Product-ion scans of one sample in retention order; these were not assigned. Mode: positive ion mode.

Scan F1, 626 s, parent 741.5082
95.086	42
147.108	36
149.122	42
173.072	41
219.178	41
233.114	38
245.226	58
263.215	45
306.288	46
408.254	35
417.970	35
447.286	34
514.955	50
571.286	35
577.546	35
599.488	100
599.541	98
600.467	40
600.534	57
601.528	36
685.446	66
739.200	41

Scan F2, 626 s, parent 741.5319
95.093	26
121.111	25
131.089	26
151.129	28
335.113	26
342.045	25
370.274	27
426.361	26
441.017	40
510.349	30
545.467	26
560.548	25
578.238	30
597.436	28
599.419	34
599.484	100
599.534	52
599.582	25
600.573	37
685.388	45
685.451	29
738.504	29

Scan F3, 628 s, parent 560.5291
116.925	59
163.015	62
179.099	76
222.957	42
247.200	54
322.359	61
350.271	45
413.104	32
423.084	86
449.276	100
457.288	83
461.492	32
477.502	56
506.421	41
516.292	68
554.583	59
556.745	40
558.034	52
558.445	70
558.484	50

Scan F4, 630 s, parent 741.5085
122.106	2
135.117	2
147.116	2
164.013	3
216.973	2
235.009	2
263.195	2
278.221	2
296.218	2
362.060	2
362.341	2
463.239	2
583.010	2
599.499	10
600.517	5
601.512	2
615.405	2
655.444	2
676.996	2
686.806	2
687.781	2
741.503	100

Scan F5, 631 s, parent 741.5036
95.083	2
123.113	6
138.131	2
161.114	2
164.005	2
205.156	2
243.130	2
245.279	2
283.266	2
383.006	2
391.273	2
465.265	2
509.119	2
544.510	2
571.509	2
599.472	4
600.500	6
658.559	2
684.517	2
685.432	2
739.522	3
741.504	100

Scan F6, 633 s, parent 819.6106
263.236	18
321.277	25
346.211	21
366.183	17
380.074	27
418.320	25
426.164	18
514.301	21
531.400	26
575.314	18
596.350	17
619.540	28
635.316	19
654.486	18
705.450	22
707.479	23
708.487	42
751.240	16
753.638	21
817.470	45
817.508	66
817.588	100

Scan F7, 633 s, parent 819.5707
133.972	23
153.105	23
158.962	19
164.117	16
213.040	19
217.094	16
223.075	20
319.180	28
376.221	15
588.575	15
605.537	17
609.237	20
619.361	15
637.124	23
645.447	23
706.538	15
707.707	18
709.484	23
751.071	15
755.296	15
763.508	17
817.579	100

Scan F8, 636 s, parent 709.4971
189.002	13
232.174	10
354.198	10
495.272	58
496.257	10
551.322	26
552.382	10
553.347	16
604.999	12
607.378	27
607.424	25
608.411	23
641.510	100
641.630	11
642.488	31
642.526	27
643.518	20
663.482	12
664.453	18
687.166	16
687.469	16
707.176	13

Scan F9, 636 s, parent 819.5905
138.049	10
217.983	9
300.904	11
311.155	10
313.095	9
345.262	11
423.109	9
423.229	14
454.045	11
511.154	14
517.816	14
539.292	11
559.482	10
596.351	11
617.445	9
685.449	9
707.465	20
708.462	19
709.283	12
751.595	12
817.565	23
819.582	100

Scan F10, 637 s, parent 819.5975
233.999	5
261.113	6
351.232	8
373.220	5
379.287	7
442.293	7
551.334	8
581.021	7
605.540	7
605.577	5
617.519	6
641.507	5
649.419	5
662.613	7
682.312	7
705.437	6
707.484	10
735.459	5
763.540	5
817.570	17
818.079	5
819.593	100

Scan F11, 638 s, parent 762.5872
164.009	23
217.122	12
218.118	13
277.212	13
336.214	15
392.276	21
439.220	15
449.340	16
494.346	22
599.511	26
602.522	12
604.461	19
606.475	39
621.463	17
621.497	24
622.498	19
650.477	18
650.570	15
651.452	22
682.006	13
719.485	16
762.588	100

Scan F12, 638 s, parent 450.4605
115.093	8
116.108	10
161.017	11
193.015	5
215.057	10
235.942	8
257.256	7
360.326	7
368.381	100
369.143	4
369.385	16
381.005	5
385.167	5
395.041	5

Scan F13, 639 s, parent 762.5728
120.961	49
144.989	46
163.977	45
164.009	93
184.074	40
248.174	54
281.225	41
364.203	40
380.236	46
392.287	43
448.341	100
494.327	60
504.402	42
538.368	41
599.491	84
604.461	61
606.452	69
650.401	41
650.467	95
651.485	52
694.595	85
719.528	40

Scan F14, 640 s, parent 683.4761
213.053	15
255.174	16
347.064	15
409.245	19
409.284	16
438.305	17
444.291	15
447.291	20
466.294	21
499.337	15
545.355	28
545.851	18
582.404	18
615.392	16
615.473	62
615.517	100
616.475	75
616.609	22
617.508	26
617.556	15
679.342	16
681.496	15

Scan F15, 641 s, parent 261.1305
158.980	5
174.993	7
176.129	8
189.094	10
201.115	9
202.876	13
211.897	12
212.874	6
259.219	7
261.128	100

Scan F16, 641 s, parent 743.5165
107.086	99
163.103	56
195.013	52
323.135	72
339.302	50
366.978	72
408.277	50
413.282	67
426.406	69
459.270	61
464.252	51
465.317	57
495.332	57
517.958	52
545.384	75
572.015	50
599.482	100
603.537	51
605.045	56
619.009	57
687.443	66
741.509	86

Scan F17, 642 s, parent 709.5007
382.971	10
383.134	12
495.257	46
495.335	10
496.235	10
503.382	11
551.325	15
552.336	19
607.379	12
608.381	10
627.222	12
641.499	100
642.502	45
642.549	23
643.490	15
643.520	15
686.769	11
687.467	10
706.491	10
707.148	10
707.359	11
707.468	13

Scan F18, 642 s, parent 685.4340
115.960	8
160.981	9
207.071	15
226.031	11
270.144	10
332.211	12
373.246	8
397.188	14
401.324	8
467.319	11
505.335	9
551.780	9
603.468	11
615.024	11
615.504	16
616.448	15
616.494	10
632.917	11
637.280	8
666.557	13
682.640	9
685.432	100

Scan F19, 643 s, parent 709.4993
158.907	20
273.067	15
415.923	17
434.936	14
495.257	23
551.376	19
552.304	15
638.551	14
641.388	16
641.530	100
641.603	34
642.553	33
643.498	21
644.629	17
661.396	14
663.462	21
664.472	29
705.371	17
705.831	18
705.889	16
706.244	20
706.810	18

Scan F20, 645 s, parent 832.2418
147.064	16
149.050	12
221.080	30
225.029	12
239.093	35
249.114	13
266.994	11
281.065	17
283.046	12
295.099	11
299.068	12
341.016	12
355.068	100
356.071	19
361.039	13
416.039	18
429.087	16
476.003	11
503.105	14
575.491	15
762.677	14
768.016	11

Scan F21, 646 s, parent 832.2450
203.068	31
221.089	35
239.091	40
240.101	22
247.099	22
281.048	33
282.052	32
299.056	46
339.003	21
355.065	94
356.072	100
415.031	29
429.096	25
469.027	31
503.117	30
554.293	24
563.113	32
635.198	20
705.133	24
785.614	22
828.139	32
832.246	31

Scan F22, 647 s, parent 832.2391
147.067	26
191.036	14
208.035	13
221.084	42
223.102	14
239.095	80
268.095	23
281.052	42
285.090	14
299.065	45
341.022	13
355.071	100
356.065	24
357.064	27
361.036	14
401.984	16
415.033	22
416.040	31
431.091	16
561.296	13
721.439	13
773.614	25

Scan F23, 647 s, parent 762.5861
101.073	10
164.005	9
202.170	7
306.130	12
362.195	5
392.293	5
418.258	13
426.205	5
446.259	6
464.277	5
474.324	6
494.340	11
495.347	6
520.335	8
599.503	7
604.456	6
606.478	7
621.477	5
650.460	37
651.471	17
719.468	6
762.588	100

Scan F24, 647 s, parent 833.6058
147.062	45
149.044	41
165.069	34
167.050	83
173.083	52
225.035	39
239.098	44
267.088	90
285.081	68
285.105	62
299.054	67
301.050	38
355.037	48
355.076	100
359.049	54
401.975	41
415.021	37
721.462	52
722.434	34
774.578	33
831.566	81
831.619	91

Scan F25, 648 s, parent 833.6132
138.052	9
158.962	5
165.073	5
221.085	5
237.112	4
239.103	7
240.101	4
266.994	4
267.082	11
285.096	15
299.054	5
355.067	14
374.081	6
379.203	5
429.081	5
478.996	4
553.189	4
721.465	5
773.579	9
774.599	4
831.623	20
833.608	100

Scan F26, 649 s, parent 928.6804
101.931	9
165.062	15
184.973	9
381.956	11
397.003	14
508.043	10
515.000	13
519.066	9
575.509	10
585.027	9
608.279	13
723.160	11
791.923	8
822.947	14
844.088	11
860.892	13
868.584	14
868.678	27
870.634	11
873.082	14
926.682	19
928.684	100

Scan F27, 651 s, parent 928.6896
316.159	60
325.121	50
361.148	45
362.165	76
363.165	33
379.173	39
419.024	36
438.084	57
449.098	45
473.167	60
501.041	42
613.506	49
643.452	36
756.529	35
762.511	41
783.029	45
816.575	41
858.342	47
891.006	38
924.703	41
926.334	39
926.659	100

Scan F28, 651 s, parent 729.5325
124.085	13
184.094	9
223.012	8
239.170	15
261.136	11
273.012	12
301.203	8
317.234	12
334.151	8
337.033	10
356.114	9
411.247	9
503.001	8
525.176	13
685.370	15
685.422	19
685.504	8
686.434	10
686.533	8
688.431	8
727.941	18
729.530	100

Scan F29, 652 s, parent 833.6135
159.061	12
193.087	12
236.031	32
240.094	12
265.071	20
267.088	35
281.053	25
285.093	13
299.065	14
335.207	12
357.061	12
361.027	12
548.317	13
706.821	14
719.471	20
721.492	14
764.688	13
774.580	18
795.000	14
830.600	15
831.598	100
833.610	38

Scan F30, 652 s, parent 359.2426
157.085	17
177.006	14
261.010	5
301.120	15
357.216	22
359.238	100

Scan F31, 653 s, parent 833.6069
123.118	15
131.989	15
157.100	12
219.063	22
223.091	13
247.060	13
267.083	21
285.091	11
355.065	17
382.951	12
471.236	11
547.363	14
607.363	10
697.984	11
704.930	12
721.474	12
733.518	11
793.050	11
796.827	19
831.589	67
831.700	10
833.611	100

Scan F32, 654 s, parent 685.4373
129.068	21
190.166	20
198.996	12
208.030	20
221.082	12
341.017	21
342.027	13
422.807	12
429.091	15
465.285	14
469.206	16
483.158	20
545.873	12
547.984	15
559.124	21
575.404	14
583.879	21
640.007	14
670.778	16
682.514	23
683.399	12
685.431	100

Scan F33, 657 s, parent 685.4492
107.091	84
115.963	100
117.967	68
322.880	61
325.326	54
337.113	57
349.006	65
359.030	55
364.175	67
385.162	81
413.164	65
459.427	63
469.216	79
493.024	85
543.474	67
557.146	52
557.228	59
618.362	52
682.442	58
682.650	71
683.542	60
683.580	63

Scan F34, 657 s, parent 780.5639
184.077	100
248.219	9
286.177	11
381.039	8
395.126	8
396.970	6
435.318	8
439.223	8
447.019	7
489.325	6
500.039	10
506.996	9
508.947	7
511.032	10
554.000	7
565.517	8
575.524	8
579.196	7
610.040	7
676.528	7
749.499	8
778.639	8

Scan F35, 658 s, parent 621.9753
289.946	10
290.901	10
292.931	10
329.936	9
331.953	10
351.953	8
352.970	9
393.932	22
415.963	8
416.012	9
455.929	9
475.976	9
476.038	9
477.988	15
478.021	9
539.945	17
540.022	51
540.070	16
557.950	13
558.010	8
558.069	17
621.967	100

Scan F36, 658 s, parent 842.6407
127.111	15
137.032	16
193.067	15
236.040	20
303.156	12
334.979	13
350.205	11
375.124	17
440.181	12
541.072	17
576.319	18
607.475	13
617.454	15
709.418	11
730.541	44
781.592	12
785.630	13
840.466	15
840.586	12
840.646	55
840.716	12
842.650	100

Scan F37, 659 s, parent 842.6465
120.953	43
214.917	23
259.094	24
272.916	27
284.975	25
353.122	23
378.275	24
457.100	28
618.398	27
618.432	24
619.360	25
718.420	24
730.373	31
730.540	53
731.528	26
777.230	29
778.589	27
821.885	27
823.626	21
839.502	22
840.541	37
840.627	100

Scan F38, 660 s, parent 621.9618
125.977	14
125.992	16
142.917	12
229.922	24
289.936	13
291.939	16
309.957	14
393.975	18
413.977	16
455.989	13
456.021	20
475.921	12
475.990	13
477.899	18
477.996	34
478.977	16
539.923	17
540.005	61
540.056	12
558.007	31
558.026	30
621.964	100

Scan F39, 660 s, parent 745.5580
135.039	3
158.965	2
213.070	3
217.099	2
293.074	2
303.087	3
335.222	3
343.253	3
355.256	3
521.301	6
551.330	4
633.338	6
633.374	4
633.429	30
633.521	5
634.438	14
635.460	6
685.538	2
743.501	5
743.590	8
743.940	3
745.557	100

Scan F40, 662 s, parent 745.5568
169.011	3
197.120	2
211.022	2
257.066	2
289.031	2
323.297	2
409.189	6
459.324	2
463.018	2
521.258	2
521.314	9
522.309	4
524.332	3
550.997	2
603.536	3
633.437	24
633.652	3
634.438	11
636.455	2
724.428	2
743.546	6
745.562	100

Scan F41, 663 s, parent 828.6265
115.967	6
151.080	5
179.107	10
194.134	11
207.146	8
217.106	5
222.163	11
236.023	6
267.146	5
349.241	6
350.204	5
378.271	7
390.785	5
391.280	100
391.326	8
392.283	25
393.287	7
452.990	6
463.296	5
575.426	15
576.433	17
828.625	86

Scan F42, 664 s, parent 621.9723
269.938	15
309.929	12
331.915	15
391.895	11
393.929	22
393.974	14
411.961	13
413.919	12
413.990	14
415.979	17
455.984	12
456.940	13
475.996	14
477.934	22
477.996	37
539.928	21
540.014	69
540.960	16
541.008	19
558.022	21
619.376	26
621.967	100

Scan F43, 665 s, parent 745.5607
119.108	25
119.959	15
151.085	17
175.006	19
196.093	17
239.053	14
311.189	15
316.995	19
327.244	15
358.246	14
375.933	14
409.179	15
471.088	14
521.308	32
523.300	15
578.371	15
633.426	100
634.432	49
634.484	16
635.437	59
674.451	16
743.569	57

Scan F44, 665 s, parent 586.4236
213.008	7
281.983	5
419.156	6
458.319	12
505.969	11
519.272	8
545.003	10
558.016	4
583.253	11
583.275	14
584.262	17
584.433	17
586.419	100

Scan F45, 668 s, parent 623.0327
188.930	8
190.981	7
245.942	10
271.111	8
275.123	7
311.951	9
331.944	21
331.977	16
333.938	8
351.962	13
393.955	21
395.962	14
413.978	12
414.956	7
415.972	25
455.982	22
475.999	15
477.992	30
540.001	100
541.007	10
558.021	23
623.027	95

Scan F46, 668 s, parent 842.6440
177.038	5
189.002	6
236.153	7
299.110	7
356.115	8
375.292	5
407.250	7
417.061	6
457.424	5
504.263	9
618.403	6
641.308	6
681.460	8
730.460	7
730.520	8
775.010	6
779.277	7
839.324	6
840.524	6
840.628	33
840.688	7
842.636	100

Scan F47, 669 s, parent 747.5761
196.007	3
250.115	3
337.251	4
377.306	3
409.186	4
460.299	3
487.342	4
492.657	3
505.707	3
506.270	3
524.320	3
633.431	12
633.462	7
634.448	4
634.502	3
634.578	3
635.456	20
636.449	3
681.291	3
744.523	3
745.562	56
747.577	100

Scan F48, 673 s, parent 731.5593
107.968	28
154.126	10
164.012	12
243.105	11
299.124	10
307.030	12
323.204	5
329.197	10
335.159	10
353.144	7
415.235	18
449.275	4
542.123	16
609.549	9
669.005	8
687.430	7
688.338	7
705.813	12
711.552	13
713.544	9
729.517	18
731.556	100

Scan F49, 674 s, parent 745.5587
97.105	4
135.116	2
167.977	2
169.091	2
409.177	6
410.192	2
459.320	2
518.383	3
521.279	3
521.313	8
522.307	5
523.324	2
525.323	2
603.549	2
633.376	4
633.433	16
634.433	4
635.443	11
636.454	3
741.520	3
743.511	3
745.560	100

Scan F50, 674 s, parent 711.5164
259.244	11
297.098	11
327.219	9
371.105	5
401.276	18
495.265	7
508.987	5
536.983	14
554.328	16
565.307	8
608.391	9
635.570	6
641.509	10
643.435	12
643.524	100
644.533	34
647.541	15
664.472	5
671.019	9
688.898	9
709.169	10

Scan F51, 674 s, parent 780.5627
146.978	13
184.073	100
190.998	10
198.120	12
200.103	20
325.218	10
344.973	10
361.170	9
462.043	10
476.305	11
495.342	10
504.254	9
565.048	9
623.382	11
643.537	30
644.577	20
645.224	14
716.572	10
726.193	14
778.507	12
778.575	10
778.709	12

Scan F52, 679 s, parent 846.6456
232.194	51
279.092	36
297.086	36
377.969	29
511.169	35
521.292	38
529.384	32
597.508	29
605.461	35
615.949	68
647.800	32
707.020	33
731.511	28
734.515	53
822.897	55
839.252	32
842.996	51
843.575	28
843.642	43
844.045	37
844.150	33
844.640	100

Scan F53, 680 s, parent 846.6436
235.083	7
240.099	6
286.037	9
343.277	6
418.184	6
430.976	6
488.990	10
599.513	9
605.462	7
607.021	7
611.402	12
668.335	9
730.526	3
734.552	6
735.541	8
736.530	7
744.581	6
804.035	6
842.639	6
844.052	6
845.069	8
846.647	100

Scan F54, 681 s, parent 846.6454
143.083	5
167.972	5
181.990	5
188.114	6
222.160	7
295.103	4
309.275	5
445.035	5
517.191	5
535.201	5
604.447	7
632.433	6
694.980	5
715.520	6
734.503	15
735.521	7
766.010	5
807.076	6
832.545	5
843.716	5
844.057	14
846.635	100

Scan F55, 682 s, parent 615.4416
117.959	24
240.896	18
266.949	7
281.241	10
307.033	10
313.312	16
323.315	8
330.912	7
358.317	7
362.306	21
375.246	11
452.219	12
481.309	14
487.322	18
495.354	8
511.980	10
546.193	9
565.994	10
579.269	9
613.224	11
613.326	9
615.447	100

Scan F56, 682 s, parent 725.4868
281.135	7
309.172	8
325.211	8
351.008	10
378.284	7
380.763	9
398.829	9
440.242	9
542.967	8
543.435	8
561.508	8
583.453	7
583.890	8
603.530	6
643.949	8
656.914	8
685.427	15
686.413	13
686.446	12
722.483	9
723.030	9
725.493	100

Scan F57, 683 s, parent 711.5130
305.240	9
311.303	16
324.069	9
339.277	9
361.273	17
371.260	12
495.264	16
534.175	12
551.325	14
608.397	12
643.527	100
644.530	32
645.520	21
651.601	9
653.638	8
666.977	8
668.575	9
680.792	11
690.966	16
694.014	8
708.448	8
709.142	9

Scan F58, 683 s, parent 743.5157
120.967	14
149.013	12
165.152	17
171.095	17
189.164	12
261.168	21
272.970	15
341.198	11
396.972	14
474.038	12
521.303	14
599.500	11
600.499	8
608.258	12
673.562	9
675.107	12
675.416	11
682.014	12
700.442	10
740.440	11
741.486	8
743.519	100

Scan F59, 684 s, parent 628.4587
281.050	17
355.066	17
393.956	18
425.382	6
556.385	8
580.019	9
610.369	12
625.006	7
625.416	11
626.278	8
626.328	17
628.450	100

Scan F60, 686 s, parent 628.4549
252.025	17
285.219	11
326.212	9
356.082	14
432.119	11
562.326	9
563.925	13
587.046	9
588.009	7
625.043	15
625.314	11
625.653	11
626.401	16
626.562	18
626.916	19
628.452	100

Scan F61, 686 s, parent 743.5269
132.102	10
197.083	18
263.233	10
379.308	11
397.290	9
497.179	13
505.329	7
522.328	13
568.295	13
575.164	10
599.503	32
601.508	8
604.551	10
631.492	6
634.433	9
674.544	13
675.279	11
696.491	11
731.686	7
740.514	9
741.499	14
743.519	100

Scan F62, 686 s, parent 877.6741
193.025	11
310.284	16
311.276	10
325.218	13
334.989	17
338.174	13
384.797	13
394.978	7
405.992	9
464.264	12
487.345	13
496.308	16
503.242	16
643.533	10
644.981	12
658.122	5
674.469	14
708.392	13
736.425	10
874.664	15
874.771	6
877.677	100

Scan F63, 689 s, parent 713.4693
95.085	12
227.953	11
314.280	12
351.259	10
368.855	8
461.208	10
512.174	9
541.192	9
575.491	7
613.480	12
619.502	6
627.579	8
643.580	9
644.530	32
697.343	9
710.424	12
711.155	7
711.452	9
711.583	16
713.470	100

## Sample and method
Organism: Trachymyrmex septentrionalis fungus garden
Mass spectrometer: maXis
Preparation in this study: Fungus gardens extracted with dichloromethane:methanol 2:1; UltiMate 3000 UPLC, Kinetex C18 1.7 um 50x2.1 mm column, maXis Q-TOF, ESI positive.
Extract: dichloromethane-methanol 2:1
Method: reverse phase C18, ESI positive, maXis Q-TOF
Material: fungus garden
Latitude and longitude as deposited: 33.08 N, 81.77 W
Project: IIN - Fungus-growing T. septentrionalis Gardens Extracts LC-MS/MS
